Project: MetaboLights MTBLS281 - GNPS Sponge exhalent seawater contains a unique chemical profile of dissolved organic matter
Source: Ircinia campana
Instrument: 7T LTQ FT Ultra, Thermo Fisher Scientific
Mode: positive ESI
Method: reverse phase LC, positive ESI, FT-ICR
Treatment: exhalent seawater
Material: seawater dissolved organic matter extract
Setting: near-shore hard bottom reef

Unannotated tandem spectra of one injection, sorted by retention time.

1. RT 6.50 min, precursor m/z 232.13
strong (>30%): 201.0286
medium (5-30%): 232.1292 214.0714

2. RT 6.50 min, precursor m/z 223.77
strong (>30%): 206.0737 205.0560 149.9441 149.0382 148.0110
medium (5-30%): 207.0267 196.0815 195.0865 188.1820 183.0659 181.9612 181.0282 180.1145 179.0698 178.1233 177.0105 164.9641 164.0598 163.0264 131.0026 129.9607 87.9151

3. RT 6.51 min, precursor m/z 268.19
strong (>30%): 250.0831
medium (5-30%): 259.7536 251.1094 240.2207 236.0084 232.1229 224.1101 222.0938 208.1703 194.0728
weak (<5%): 233.1809 222.8998 210.0843 209.2066 206.2159 177.8939

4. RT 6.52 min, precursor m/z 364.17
strong (>30%): 347.1319 346.1261
medium (5-30%): 355.3435 354.6594 345.1776 332.1276 328.2409 320.2780 319.1529 318.1584 304.1665 303.1557 292.0909 276.0417
weak (<5%): 329.0522 321.1202 302.1291 300.2282 290.1407 275.2145 274.1772 264.1620

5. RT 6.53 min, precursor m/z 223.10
strong (>30%): 205.0242 204.1100 148.9661 148.0439
medium (5-30%): 206.2337 195.1176 187.0509 180.9809 180.0459 179.1599 177.9759 177.0101 164.0045 163.0436 162.1626 158.0598 146.8309 130.9511 129.8642 116.1484 88.9193 87.9442

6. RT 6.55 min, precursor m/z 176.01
strong (>30%): 158.0574 148.0002
medium (5-30%): 159.0821 157.0723 147.1858 144.0361 140.0695 134.9683 133.9821 133.1080 130.9943 129.9465 116.0856 109.0637 106.1400 98.9648 87.9602 81.1176
weak (<5%): 118.8650 98.0691

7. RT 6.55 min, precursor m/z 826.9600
strong (>30%): 809.0652 808.3054
medium (5-30%): 804.5814 802.7223 790.0272 789.1655 783.5128 773.4081 765.0021 764.1071 762.2454 738.1737 705.0753 699.5399 652.8849 608.9274 589.3056 578.0401 517.2632 487.2071 486.1400 264.1446

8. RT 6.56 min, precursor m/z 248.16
strong (>30%): 231.0747 230.1043
medium (5-30%): 233.1516 220.0253 215.9744 212.1623 206.1002 205.0591 204.2072 203.0774 202.0932 188.1084 187.1944 185.1043
weak (<5%): 240.1437 219.0092 190.9511 177.1875 175.1855 161.9941 160.0367

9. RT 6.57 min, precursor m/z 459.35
strong (>30%): 442.1234 441.0832
medium (5-30%): 449.9423 442.9522 429.0842 428.1297 423.9809 423.2129 416.1539 415.1408 414.0420 413.0250 398.0596 397.1494
weak (<5%): 432.0796 427.3020 399.2706 395.0101 386.2626 379.1589 338.1116 272.2118

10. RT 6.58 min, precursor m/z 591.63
strong (>30%): 574.2490 573.2744
medium (5-30%): 582.3574 572.6479 572.0957 564.7708 560.3214 556.2758 555.2098 548.1872 547.2342 546.1813 545.2545 538.1349 537.3898 535.7834 532.2023 531.1458 527.0590 512.3654 511.3211 467.1603

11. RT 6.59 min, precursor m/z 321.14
strong (>30%): 303.0560
medium (5-30%): 312.0411 304.1071 293.1794 289.1647 286.0234 285.0954 277.2366 276.1041 275.1628 262.0420 259.0764 207.1155 188.9446 180.0313
weak (<5%): 291.0350 261.1335 258.2888 249.0683 243.1558 232.1343 221.1072

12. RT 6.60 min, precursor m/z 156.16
strong (>30%): 137.9840 113.9588 73.8867 72.9775
medium (5-30%): 138.8952 129.0023 127.9709 113.0302 109.8968 98.0403 96.8547 95.9378
weak (<5%): 124.0410 112.1478 101.0468 100.0951 85.9378

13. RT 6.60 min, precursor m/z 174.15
strong (>30%): 156.0794
medium (5-30%): 157.0108 138.0177 115.9802 114.0098 97.9195
weak (<5%): 132.1137

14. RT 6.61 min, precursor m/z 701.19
strong (>30%): 684.1921 683.4254 682.9004
medium (5-30%): 691.6639 682.0453 673.0197 665.2735 664.0173 656.9637 656.2479 655.1249 648.5315 634.0914 629.2312 623.2741 587.1852 513.4686 510.4017 487.1754 443.5017 409.9845 376.2747

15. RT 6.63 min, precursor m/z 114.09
strong (>30%): 96.9585 95.9700 78.9188
medium (5-30%): 86.1031 71.9742 67.8815
weak (<5%): 83.9281

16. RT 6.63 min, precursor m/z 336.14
strong (>30%): 318.1369
medium (5-30%): 319.1579 317.1894 308.1069 304.0984 300.1740 292.1668 291.1360 290.0850 276.0162 272.1044 247.0578 204.1416 120.9806
weak (<5%): 305.0827 301.0366 282.1287 273.9389 262.1217 258.1137 232.0590 188.0968

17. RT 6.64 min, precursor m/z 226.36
strong (>30%): 208.0303
medium (5-30%): 217.1090 209.0040 199.0135 198.1360 195.1075 193.9612 190.0723 184.8620 181.9828 180.2036 169.9109 166.1072 164.0627 152.1405 150.0014
weak (<5%): 183.9512 127.0411 85.9602

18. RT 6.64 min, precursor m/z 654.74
strong (>30%): 637.0428 636.1018
medium (5-30%): 645.3270 637.9536 622.2250 619.2646 618.7547 618.1813 611.1995 610.1064 609.2662 606.6427 593.1410 592.4041 591.6726 590.3566 575.2761 574.1465 553.8093 540.2247 524.4391 502.2543

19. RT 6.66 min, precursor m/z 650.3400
strong (>30%): 632.1356 417.1918
medium (5-30%): 641.1431 633.0782 618.3405 614.9373 614.0417 608.0615 606.6949 606.0998 604.0885 590.1334 549.0439 488.2738 450.2426 376.9753 322.1970 257.1915
weak (<5%): 628.6942 608.9810 563.3797 490.3302

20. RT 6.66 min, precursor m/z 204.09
strong (>30%): 185.9845 167.9693 125.9076
medium (5-30%): 189.2155 186.9935 176.1650 162.0810 158.1279
weak (<5%): 195.1197 174.1039 161.2050 137.9224 130.0458

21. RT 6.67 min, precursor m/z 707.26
strong (>30%): 689.0493
medium (5-30%): 690.1945 672.1729 671.5509 670.9810 663.2166 609.2459
weak (<5%): 652.9033 645.2111 639.6591 616.0643 602.3551 571.4550 568.3253 563.6492 393.1049

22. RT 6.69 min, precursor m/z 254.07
strong (>30%): 236.0753 235.1274 179.9966 161.9571 147.9099 87.9584
medium (5-30%): 236.9812 226.0919 219.9667 211.9390 210.0391 208.0937 194.0685 191.9397 176.0225 169.9696 144.1410 129.9982 125.9579 116.0100 101.9501
weak (<5%): 195.1318

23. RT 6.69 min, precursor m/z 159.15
strong (>30%): 113.9399
medium (5-30%): 140.9541
weak (<5%): 116.9759 113.0976

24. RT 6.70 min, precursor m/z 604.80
strong (>30%): 587.1421 586.1404
medium (5-30%): 595.8129 595.0468 588.1566 583.1005 573.1371 571.9792 569.9598 569.0483 567.9094 561.2609 560.7595 560.0699 559.1317 558.1445 543.1899 532.5478 525.0588 517.0929 286.2072
weak (<5%): 506.2150

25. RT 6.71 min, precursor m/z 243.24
strong (>30%): 226.1630 225.0979 212.1329
medium (5-30%): 234.2768 220.8058 215.2596 211.0024 207.1028 201.9504 201.1405 199.0632 198.0872 197.0468 192.1999 185.0867 184.1358 172.9985 171.2236 156.0115 146.1774 130.0155 86.1070

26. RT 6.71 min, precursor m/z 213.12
strong (>30%): 195.0647 130.9211 112.9726
medium (5-30%): 196.1420 194.0435 185.1655 167.1070 152.0944 95.9707 94.8763 85.9083 67.8989
weak (<5%): 204.0293 177.0469 170.9924 154.1043 153.0555 144.0566 68.9887

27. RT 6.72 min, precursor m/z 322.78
strong (>30%): 305.1386 304.0887
medium (5-30%): 313.7760 306.0971 295.1023 294.1006 291.1282 287.1091 286.0858 279.1302 278.2080 277.0047 276.0842 262.1885 261.1241 260.2156 259.2406 250.1258 236.0020 189.0669
weak (<5%): 263.2048 190.0675

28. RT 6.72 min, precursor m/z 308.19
strong (>30%): 291.1765 290.0879
medium (5-30%): 289.3135 280.1201 276.2042 273.0870 272.2031 265.1363 264.1389 263.2032 262.1518 249.0215 248.1215 247.0938 245.0942 174.9999
weak (<5%): 299.2256 246.0717 244.1340 235.0685 221.9420 219.1476

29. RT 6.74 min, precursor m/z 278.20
strong (>30%): 174.1729
medium (5-30%): 260.1116 236.1564 156.0482

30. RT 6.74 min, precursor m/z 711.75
strong (>30%): 694.1393 693.1748
medium (5-30%): 700.1870 695.1490 690.0934 681.4379 677.3107 676.1651 675.0515 668.3188 667.1735 665.9739 649.2756 648.0595 640.3405 631.2473 628.8085 603.1274 549.9986 514.9380 439.2146
weak (<5%): 658.1246
